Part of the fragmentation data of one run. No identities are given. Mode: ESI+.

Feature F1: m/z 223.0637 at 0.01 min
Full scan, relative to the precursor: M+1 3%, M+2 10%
66.2059 = 21 / 89.9084 = 19 / 92.1610 = 26 / 97.0043 = 22 / 172.7760 = 22 / 187.4191 = 24 / 223.0637 = 100

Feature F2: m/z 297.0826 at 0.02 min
54.9711 = 14 / 73.9616 = 15 / 91.0581 = 28 / 106.0633 = 15 / 225.0424 = 24 / 281.0526 = 51 / 283.0305 = 100

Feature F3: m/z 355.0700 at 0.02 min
73.0478 = 11 / 83.9435 = 9 / 91.0578 = 100 / 111.8917 = 10 / 285.0081 = 60 / 355.0681 = 24

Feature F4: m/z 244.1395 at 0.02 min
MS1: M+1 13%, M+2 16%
101.0092 = 9 / 119.0191 = 100 / 137.0295 = 66 / 142.0350 = 61 / 160.0457 = 30 / 160.0569 = 6 / 161.0428 = 5 / 161.0659 = 74 / 179.0764 = 75 / 181.9285 = 4 / 195.7678 = 4

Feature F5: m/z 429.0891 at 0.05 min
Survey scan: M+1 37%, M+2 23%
51.1172 = 78 / 51.2610 = 69 / 53.7312 = 61 / 56.2865 = 72 / 58.2053 = 64 / 62.2545 = 66 / 72.3184 = 77 / 72.6842 = 69 / 81.4090 = 77 / 97.8684 = 76 / 99.1840 = 91 / 162.3446 = 73 / 176.8948 = 76 / 204.6206 = 90 / 206.4064 = 79 / 287.4749 = 92 / 311.0543 = 100

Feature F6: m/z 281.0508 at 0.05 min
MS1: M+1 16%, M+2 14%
52.0088 = 73 / 82.4657 = 98 / 93.1565 = 100 / 108.2405 = 89

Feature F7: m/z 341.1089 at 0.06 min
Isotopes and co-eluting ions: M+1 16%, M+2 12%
65.0330 = 24 / 67.9191 = 19 / 100.0858 = 22 / 101.0087 = 21 / 205.9100 = 24 / 282.2710 = 28 / 299.0620 = 100

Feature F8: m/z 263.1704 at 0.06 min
104.9925 = 41 / 119.0195 = 88 / 137.0293 = 60 / 161.0656 = 100 / 179.0767 = 69 / 200.8161 = 18

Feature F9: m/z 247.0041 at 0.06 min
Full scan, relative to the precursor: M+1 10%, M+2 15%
61.9011 = 27 / 104.9929 = 100 / 112.5876 = 30 / 190.6192 = 31

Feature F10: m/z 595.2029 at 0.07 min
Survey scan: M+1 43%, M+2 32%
52.9206 = 64 / 166.1223 = 90 / 271.8306 = 95 / 294.1918 = 91 / 359.0192 = 97 / 486.8073 = 100

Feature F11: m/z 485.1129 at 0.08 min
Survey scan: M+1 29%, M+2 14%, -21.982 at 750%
51.2247 = 85 / 68.5335 = 92 / 77.4972 = 79 / 88.1214 = 80 / 89.3227 = 76 / 95.5111 = 87 / 96.5511 = 89 / 102.1640 = 98 / 102.6497 = 95 / 289.8284 = 100 / 330.8609 = 95

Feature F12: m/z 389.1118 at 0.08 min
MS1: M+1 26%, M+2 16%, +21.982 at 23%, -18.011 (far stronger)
63.5145 = 75 / 70.2198 = 72 / 71.7797 = 100 / 140.1982 = 85 / 175.2336 = 83 / 175.8999 = 85 / 338.2368 = 88

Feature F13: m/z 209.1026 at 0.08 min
94.0932 = 7 / 129.9692 = 7 / 135.0805 = 56 / 149.0238 = 9 / 167.0555 = 100 / 209.1014 = 12

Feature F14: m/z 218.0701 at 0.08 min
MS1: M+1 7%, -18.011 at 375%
54.0069 = 51 / 55.0558 = 49 / 86.0974 = 60 / 134.9964 = 100 / 180.1494 = 68 / 180.8007 = 61

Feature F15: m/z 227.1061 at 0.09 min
50.9043 = 16 / 98.9652 = 17 / 121.0168 = 78 / 139.0273 = 60 / 144.0321 = 100 / 162.0432 = 56 / 163.0634 = 51 / 167.0551 = 35 / 181.0746 = 48 / 202.9734 = 19

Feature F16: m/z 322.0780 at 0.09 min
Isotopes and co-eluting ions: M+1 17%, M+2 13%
159.8526 = 39 / 205.8084 = 43 / 281.9110 = 41 / 299.0616 = 100 / 300.9350 = 37

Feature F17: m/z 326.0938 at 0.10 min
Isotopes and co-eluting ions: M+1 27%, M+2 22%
66.1857 = 14 / 79.6267 = 17 / 92.1553 = 17 / 113.4621 = 17 / 127.4065 = 15 / 176.7726 = 17 / 228.4635 = 18 / 261.0304 = 100 / 301.3503 = 16

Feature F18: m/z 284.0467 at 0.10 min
82.9583 = 58 / 84.3852 = 56 / 92.1611 = 96 / 179.6510 = 67 / 198.7811 = 67 / 261.0298 = 100

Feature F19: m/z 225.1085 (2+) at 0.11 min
101.0090 = 4 / 119.0192 = 66 / 124.0246 = 6 / 137.0295 = 43 / 142.0350 = 100 / 160.0455 = 47 / 161.0656 = 34 / 179.0763 = 28 / 227.0388 = 12 / 229.0212 = 3

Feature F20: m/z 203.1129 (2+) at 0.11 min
97.2793 = 3 / 101.0090 = 8 / 118.7980 = 3 / 119.0192 = 100 / 119.1890 = 3 / 137.0296 = 83 / 161.0419 = 6 / 161.0656 = 22 / 179.0517 = 4 / 179.0766 = 20

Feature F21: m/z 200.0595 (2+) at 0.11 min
51.2123 = 4 / 56.9658 = 5 / 57.4086 = 4 / 62.1996 = 5 / 73.6539 = 5 / 78.7955 = 4 / 86.0699 = 4 / 98.9759 = 61 / 114.9826 = 7 / 116.9862 = 86 / 134.9966 = 100 / 135.0499 = 10 / 153.0068 = 34 / 153.9673 = 14 / 176.9829 = 30

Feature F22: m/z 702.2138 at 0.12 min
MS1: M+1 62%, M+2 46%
50.9130 = 66 / 57.0028 = 65 / 79.0062 = 73 / 341.4146 = 99 / 485.1902 = 89 / 547.6259 = 89 / 658.3891 = 100

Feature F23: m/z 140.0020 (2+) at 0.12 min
56.9657 = 16 / 59.4367 = 3 / 69.6645 = 4 / 90.3340 = 4 / 92.7868 = 4 / 93.7900 = 3 / 98.9759 = 66 / 103.1526 = 3 / 116.9861 = 89 / 117.0397 = 7 / 134.9964 = 100 / 135.0499 = 5 / 145.2012 = 4 / 153.0069 = 19

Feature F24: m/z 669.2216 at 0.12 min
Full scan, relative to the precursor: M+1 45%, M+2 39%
90.0449 = 92 / 176.2074 = 99 / 346.9998 = 99 / 489.2852 = 100

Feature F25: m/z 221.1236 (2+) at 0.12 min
50.1773 = 74 / 55.3366 = 90 / 66.8013 = 76 / 74.2156 = 73 / 79.8651 = 80 / 96.0699 = 82 / 119.8953 = 91 / 134.2354 = 90 / 137.0290 = 100 / 160.1101 = 96

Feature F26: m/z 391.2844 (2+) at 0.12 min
50.6238 = 28 / 51.1490 = 32 / 63.4339 = 39 / 66.2885 = 39 / 79.5712 = 38 / 81.3897 = 44 / 111.9429 = 38 / 149.0233 = 100 / 167.0342 = 47 / 173.9814 = 42 / 238.6662 = 39 / 239.3677 = 44 / 355.0814 = 40 / 362.1203 = 49

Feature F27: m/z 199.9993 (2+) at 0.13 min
56.9656 = 6 / 97.4797 = 4 / 98.9758 = 56 / 114.9828 = 11 / 116.9861 = 78 / 132.9933 = 7 / 134.9965 = 100 / 135.0503 = 8 / 153.0072 = 32 / 153.9673 = 10 / 158.0127 = 10 / 158.9720 = 8 / 176.9831 = 32

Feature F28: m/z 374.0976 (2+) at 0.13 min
53.9254 = 66 / 54.1411 = 61 / 54.4720 = 59 / 55.0168 = 63 / 56.9127 = 87 / 61.1402 = 66 / 63.4905 = 74 / 70.4460 = 66 / 91.0578 = 100 / 100.4518 = 82 / 102.6566 = 69 / 141.8981 = 77 / 204.3409 = 85 / 211.3978 = 76 / 225.0518 = 81 / 383.6741 = 89

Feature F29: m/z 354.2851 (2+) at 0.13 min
56.1647 = 44 / 67.8603 = 36 / 75.0266 = 37 / 103.0759 = 100 / 107.0135 = 47 / 133.4148 = 50 / 136.9724 = 45 / 176.1388 = 40

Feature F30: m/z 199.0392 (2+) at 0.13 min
55.9318 = 21 / 68.3313 = 19 / 88.0456 = 25 / 98.9758 = 33 / 100.9037 = 19 / 110.8068 = 22 / 116.9723 = 71 / 116.9860 = 46 / 128.7720 = 25 / 131.9954 = 25 / 134.9959 = 41 / 135.0337 = 27 / 158.0146 = 27 / 169.6002 = 22 / 175.9855 = 100

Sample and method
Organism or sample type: Homo sapiens
Mass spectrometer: Thermo Scientific Q Exactive Orbitrap
Study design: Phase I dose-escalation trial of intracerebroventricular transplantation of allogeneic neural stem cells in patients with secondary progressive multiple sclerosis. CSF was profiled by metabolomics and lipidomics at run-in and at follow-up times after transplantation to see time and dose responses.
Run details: treatment: intracerebroventricular transplantation of allogeneic neural stem cells; time: 1 month after transplantation; method: lipidomics positive mode; clinical group: secondary progressive multiple sclerosis; material: cerebrospinal fluid
Study: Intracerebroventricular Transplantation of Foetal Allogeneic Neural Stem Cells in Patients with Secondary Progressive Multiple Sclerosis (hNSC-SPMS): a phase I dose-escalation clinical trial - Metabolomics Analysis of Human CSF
